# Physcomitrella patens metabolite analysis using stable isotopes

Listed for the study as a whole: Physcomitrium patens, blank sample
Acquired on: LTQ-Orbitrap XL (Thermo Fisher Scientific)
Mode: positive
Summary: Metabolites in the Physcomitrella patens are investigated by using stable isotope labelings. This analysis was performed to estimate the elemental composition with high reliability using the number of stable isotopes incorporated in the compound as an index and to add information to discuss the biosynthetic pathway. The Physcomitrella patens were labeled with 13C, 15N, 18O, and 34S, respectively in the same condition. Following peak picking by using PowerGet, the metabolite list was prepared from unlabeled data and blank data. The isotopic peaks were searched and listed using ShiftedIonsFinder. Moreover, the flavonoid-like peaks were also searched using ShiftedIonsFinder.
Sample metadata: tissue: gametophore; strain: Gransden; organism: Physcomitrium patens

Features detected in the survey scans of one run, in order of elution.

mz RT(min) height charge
353.108 14.68 6.2e4 1
375.276 14.68 3.4e4 -
1126.452 14.68 3.3e4 1
335.097 14.68 2.6e4 -
922.389 14.68 1.9e4 -
166.086 14.71 9.3e4 -
388.271 14.71 3.7e4 -
247.129 14.71 2.3e4 -
422.138 14.71 2.1e4 -
449.224 14.71 1.6e4 -
424.142 14.71 1.6e4 -
195.146 14.74 1.3e5 2
389.299 14.74 6.9e4 -
389.282 14.74 5.0e4 -
188.141 14.74 4.8e4 -
211.573 14.74 3.3e4 2
212.575 14.74 2.8e4 -
213.577 14.74 1.9e4 -
414.161 14.77 2.0e4 -
534.128 14.77 1.8e4 -
194.639 14.80 1.1e5 2
195.141 14.80 5.6e4 2
195.157 14.80 5.5e4 2
389.279 14.80 3.2e4 1
389.312 14.80 2.1e4 -
195.145 14.82 1.1e5 2
195.154 14.82 1.1e5 2
330.218 14.82 4.4e4 1
389.276 14.82 4.1e4 1
389.303 14.82 3.9e4 1
389.306 14.82 2.6e4 1
149.060 14.82 2.4e4 -
195.655 14.82 2.4e4 -
389.271 14.82 2.1e4 -
573.190 14.82 1.7e4 -
195.164 14.82 1.7e4 2
195.137 14.82 1.6e4 -
298.090 14.82 1.5e4 -
556.363 14.82 1.4e4 -
664.392 14.85 1.2e5 1
547.250 14.85 8.8e4 1
260.139 14.85 5.2e4 1
302.186 14.85 5.2e4 1
205.125 14.85 3.0e4 2
332.699 14.85 2.4e4 2
166.078 14.85 2.2e4 -
302.223 14.85 1.6e4 -
628.223 14.85 1.4e4 -
195.153 14.88 7.8e4 2
220.118 14.88 4.6e4 -
195.158 14.88 3.3e4 2
195.133 14.88 2.3e4 3
195.160 14.88 2.2e4 2
166.072 14.88 2.2e4 -
466.171 14.88 2.1e4 -
325.113 14.88 2.0e4 -
174.591 14.88 1.9e4 2
401.017 14.88 1.9e4 -
166.075 14.88 1.8e4 -
301.092 14.88 1.8e4 -
480.171 14.88 1.6e4 -
624.213 14.88 1.6e4 -
412.082 14.88 1.6e4 -
385.731 14.88 1.5e4 -
404.153 14.88 1.4e4 -
494.187 14.90 5.1e4 1
683.386 14.90 3.4e4 1
243.183 14.90 2.2e4 2
544.224 14.90 1.7e4 -
409.252 14.93 1.4e5 1
321.166 14.93 8.8e4 -
700.788 14.93 2.7e4 2
281.107 14.93 2.1e4 -
492.183 14.93 1.9e4 -
231.050 14.93 1.6e4 -
460.181 14.93 1.6e4 -
431.112 14.96 3.1e4 1
277.092 14.96 1.6e4 -
195.123 14.99 1.1e5 -
212.149 14.99 4.1e4 -
240.181 14.99 3.3e4 -
400.145 14.99 1.7e4 -
560.208 15.02 2.2e4 -
846.287 15.02 1.4e4 -
286.074 15.05 4.7e4 1
339.280 15.08 5.0e4 1
384.115 15.08 2.6e4 -
310.150 15.08 2.3e4 -
223.660 15.08 2.0e4 -
197.713 15.08 1.7e4 -
281.242 15.11 6.8e4 -
339.248 15.11 2.7e4 3
170.416 15.11 2.3e4 -
339.411 15.11 1.9e4 -
170.167 15.13 1.3e5 2
339.291 15.13 9.8e4 1
340.321 15.13 8.7e4 -
339.334 15.13 8.5e4 1
361.260 15.13 6.2e4 -
170.181 15.13 3.7e4 2
170.654 15.13 3.5e4 -
317.234 15.13 2.9e4 -
170.123 15.13 2.2e4 -
578.429 15.13 1.7e4 3
365.298 15.13 1.5e4 -
170.148 15.16 9.5e4 2
170.170 15.16 9.5e4 2
170.175 15.16 7.1e4 2
339.288 15.16 6.9e4 1
170.136 15.16 6.7e4 2
266.223 15.16 6.6e4 1
170.139 15.16 6.1e4 2
170.180 15.16 5.3e4 2
339.276 15.16 4.8e4 -
170.134 15.16 4.7e4 2
170.131 15.16 4.6e4 -
339.343 15.16 4.5e4 1
170.188 15.16 4.5e4 -
170.184 15.16 4.5e4 -
339.268 15.16 4.4e4 -
339.348 15.16 4.3e4 1
339.353 15.16 4.1e4 -
170.119 15.16 3.9e4 -
339.245 15.16 3.3e4 3
339.253 15.16 3.2e4 -
339.379 15.16 2.8e4 -
339.374 15.16 2.8e4 -
339.240 15.16 2.4e4 -
169.902 15.16 2.3e4 3
339.232 15.16 2.3e4 -
340.038 15.16 2.2e4 -
339.384 15.16 2.0e4 -
339.421 15.16 1.8e4 -
339.201 15.16 1.8e4 -
330.208 15.16 1.7e4 -
171.160 15.19 1.0e5 2
252.243 15.19 9.1e4 1
170.665 15.19 7.4e4 -
280.229 15.19 5.3e4 -
192.670 15.19 3.6e4 -
170.417 15.19 3.5e4 -
656.240 15.19 3.1e4 -
154.123 15.19 2.9e4 -
188.632 15.19 2.5e4 -
188.628 15.19 2.3e4 -
188.640 15.19 2.1e4 -
610.225 15.19 2.0e4 -
182.165 15.19 1.9e4 -
188.646 15.19 1.9e4 -
188.605 15.19 1.9e4 -
188.653 15.19 1.7e4 -
188.643 15.19 1.7e4 -
147.047 15.19 1.5e4 -
196.151 15.21 8.0e4 -
339.341 15.21 8.0e4 -
195.648 15.21 6.8e4 -
170.189 15.21 6.4e4 -
170.129 15.21 6.1e4 -
170.143 15.21 5.4e4 2
375.092 15.21 5.2e4 -
170.176 15.21 5.1e4 2
340.324 15.21 4.9e4 -
170.130 15.21 4.8e4 -
170.178 15.21 4.5e4 2
170.122 15.21 4.0e4 -
197.716 15.21 3.5e4 -
339.357 15.21 3.5e4 -
170.196 15.21 3.5e4 -
170.671 15.21 3.3e4 -
339.395 15.21 3.3e4 -
740.612 15.21 2.7e4 -
188.636 15.21 2.7e4 -
170.211 15.21 2.6e4 -
188.620 15.21 2.5e4 -
188.624 15.21 2.5e4 -
170.202 15.21 2.4e4 -
170.220 15.21 2.3e4 -
188.613 15.21 2.3e4 -
578.742 15.21 2.3e4 -
188.616 15.21 2.2e4 -
281.233 15.21 2.1e4 -
195.136 15.21 2.0e4 -
188.609 15.21 1.9e4 -
188.649 15.21 1.6e4 -
280.232 15.21 1.5e4 -
578.601 15.21 1.5e4 -
134.107 15.21 1.4e4 -
195.152 15.24 8.5e4 -
170.127 15.24 3.9e4 -
170.191 15.24 3.6e4 -
170.193 15.24 3.0e4 -
358.113 15.24 2.6e4 -
339.220 15.24 2.5e4 -
339.402 15.24 2.2e4 -
578.910 15.24 1.5e4 -
227.983 15.27 1.1e5 -
111.020 15.27 9.4e4 -
199.988 15.27 8.9e4 -
112.018 15.27 4.0e4 -
195.157 15.27 3.4e4 2
195.142 15.27 2.7e4 -
233.980 15.27 2.4e4 -
233.983 15.27 2.3e4 -
184.986 15.27 2.3e4 -
184.961 15.27 1.4e4 -
312.165 15.29 1.3e5 1
288.171 15.29 5.6e4 -
389.280 15.29 3.3e4 -
115.075 15.29 2.9e4 -
133.086 15.29 2.1e4 -
342.215 15.29 1.6e4 -
389.312 15.29 1.4e4 -
136.076 15.29 1.4e4 -
196.157 15.32 1.2e5 2
180.144 15.32 9.2e4 -
957.367 15.32 6.5e4 1
479.187 15.32 5.9e4 2
330.218 15.32 5.1e4 1
559.177 15.32 5.1e4 1
408.143 15.32 4.2e4 -
195.159 15.32 2.8e4 2
195.139 15.32 2.8e4 -
195.161 15.32 2.3e4 2
389.299 15.35 4.2e4 1
242.085 15.35 2.4e4 -
195.136 15.35 1.8e4 -
195.134 15.35 1.7e4 -
244.089 15.35 1.7e4 -
306.166 15.37 3.8e4 -
298.150 15.37 1.7e4 -
411.235 15.37 1.6e4 -
238.191 15.40 4.7e4 1
406.134 15.40 2.3e4 -
339.336 15.40 1.7e4 -
684.234 15.43 1.4e4 -
414.161 15.47 7.9e4 1
418.080 15.47 4.4e4 1
420.084 15.47 3.9e4 1
422.089 15.47 2.6e4 -
171.149 15.50 1.3e5 -
416.302 15.50 1.3e5 1
634.257 15.50 6.4e4 1
379.123 15.50 5.5e4 1
361.113 15.50 2.2e4 -
610.224 15.50 2.0e4 1
397.134 15.50 1.5e4 -
180.138 15.53 1.2e5 1
316.085 15.53 8.5e4 -
537.186 15.53 1.8e4 -
180.144 15.58 1.2e5 2
359.281 15.58 1.0e5 -
485.359 15.58 4.4e4 1
135.102 15.58 3.5e4 -
325.296 15.58 2.1e4 -
688.219 15.58 1.8e4 -
333.202 15.58 1.5e4 -
152.128 15.58 1.5e4 -
163.152 15.62 3.3e4 2
460.157 15.62 1.4e4 -
189.123 15.62 1.4e4 -
302.196 15.66 7.9e4 1
361.077 15.66 7.8e4 1
345.265 15.71 8.4e4 1
569.209 15.71 6.7e4 1
377.647 15.71 4.5e4 2
571.180 15.71 3.8e4 -
479.187 15.71 2.6e4 -
416.232 15.71 2.5e4 -
771.314 15.71 2.2e4 -
276.108 15.71 1.9e4 -
666.281 15.71 1.6e4 -
173.136 15.75 1.0e5 2
436.342 15.75 3.9e4 1
113.133 15.75 2.1e4 -
203.139 15.75 1.4e4 -
102.091 15.79 6.9e4 -
315.119 15.79 6.1e4 -
119.107 15.79 5.9e4 -
214.655 15.79 3.8e4 2
102.034 15.79 3.7e4 -
428.302 15.79 2.1e4 -
215.657 15.79 1.9e4 -
256.850 15.79 1.6e4 -
494.187 15.79 1.5e4 -
147.044 15.83 4.4e4 -
149.048 15.83 1.9e4 -
325.113 15.83 1.5e4 -
522.182 15.87 1.0e5 1
462.161 15.87 9.6e4 1
515.187 15.87 6.1e4 1
505.155 15.87 3.8e4 1
466.169 15.87 3.2e4 -
606.149 15.87 3.0e4 -
236.678 15.87 2.8e4 -
604.144 15.87 2.7e4 1
608.153 15.87 2.4e4 -
265.112 15.87 2.0e4 -
343.102 15.87 2.0e4 -
610.157 15.87 1.6e4 -
311.160 15.90 1.8e4 -
370.134 15.90 1.7e4 -
360.165 15.93 2.0e4 -
315.107 15.96 1.2e5 1
279.086 15.96 3.3e4 -
219.065 15.96 2.8e4 -
261.076 15.96 2.3e4 -
188.619 15.96 2.3e4 -
188.635 15.96 2.0e4 -
578.793 15.96 1.9e4 -
673.380 15.96 1.9e4 1
578.839 15.96 1.4e4 -
272.212 15.98 9.3e4 1
181.144 15.98 7.1e4 2
216.149 15.98 6.2e4 -
120.081 15.98 4.8e4 -
300.199 15.98 4.5e4 -
337.194 15.98 4.1e4 -
202.655 15.98 3.4e4 -
188.107 15.98 3.0e4 -
201.138 15.98 2.7e4 -
188.633 15.98 2.4e4 -
188.623 15.98 2.2e4 -
197.716 15.98 2.2e4 -
188.615 15.98 2.1e4 -
188.627 15.98 2.1e4 -
176.013 15.98 2.0e4 -
188.639 15.98 2.0e4 -
188.643 15.98 1.9e4 -
578.717 15.98 1.8e4 -
188.612 15.98 1.8e4 -
578.732 15.98 1.8e4 -
578.896 15.98 1.7e4 -
375.282 15.98 1.7e4 -
188.648 15.98 1.7e4 -
172.170 15.98 1.6e4 -
188.608 15.98 1.5e4 -
578.777 15.98 1.4e4 -
456.153 16.01 1.3e5 1
180.151 16.01 9.2e4 2
180.648 16.01 6.7e4 -
180.649 16.01 6.3e4 -
180.159 16.01 5.5e4 2
180.164 16.01 4.1e4 2
359.302 16.01 3.6e4 1
180.132 16.01 3.6e4 2
359.241 16.01 2.8e4 -
359.319 16.01 2.7e4 -
180.119 16.01 2.5e4 -
684.235 16.01 2.2e4 1
188.630 16.01 2.0e4 -
359.225 16.01 1.9e4 -
180.425 16.01 1.9e4 -
506.187 16.01 1.8e4 -
359.333 16.01 1.6e4 -
224.641 16.01 1.6e4 -
188.645 16.01 1.6e4 -
188.651 16.01 1.5e4 -
578.820 16.01 1.5e4 -
359.291 16.03 1.2e5 1
180.181 16.03 2.0e4 -
360.272 16.03 1.9e4 -
335.127 16.09 3.9e4 -
135.102 16.13 7.0e4 -
152.128 16.13 2.7e4 -
117.091 16.13 1.7e4 -
281.113 16.13 1.6e4 -
450.263 16.16 1.9e4 -
112.018 16.20 1.6e4 -
217.660 16.23 6.1e4 2
256.850 16.23 4.6e4 3
434.129 16.23 4.2e4 1
384.772 16.23 2.7e4 2
434.313 16.23 2.4e4 1
231.657 16.23 2.4e4 -
417.103 16.23 2.1e4 -
239.655 16.23 2.1e4 -
353.144 16.27 5.9e4 1
370.171 16.27 2.4e4 -
335.134 16.27 2.1e4 -
326.145 16.27 1.9e4 -
270.191 16.31 2.1e4 -
223.660 16.31 1.6e4 2
273.648 16.31 1.5e4 -
521.245 16.35 8.5e4 1
347.097 16.35 8.1e4 1
493.214 16.35 8.1e4 1
382.134 16.35 7.3e4 1
367.124 16.35 4.4e4 -
522.182 16.35 4.3e4 -
365.108 16.35 2.1e4 -
474.173 16.39 5.2e4 -
436.342 16.39 4.5e4 -
498.170 16.39 2.1e4 -
416.373 16.39 1.5e4 -
514.214 16.39 1.4e4 -
171.149 16.44 1.4e5 1
512.180 16.44 7.4e4 -
514.184 16.44 2.5e4 -
392.119 16.44 2.4e4 -
423.275 16.44 1.4e4 1
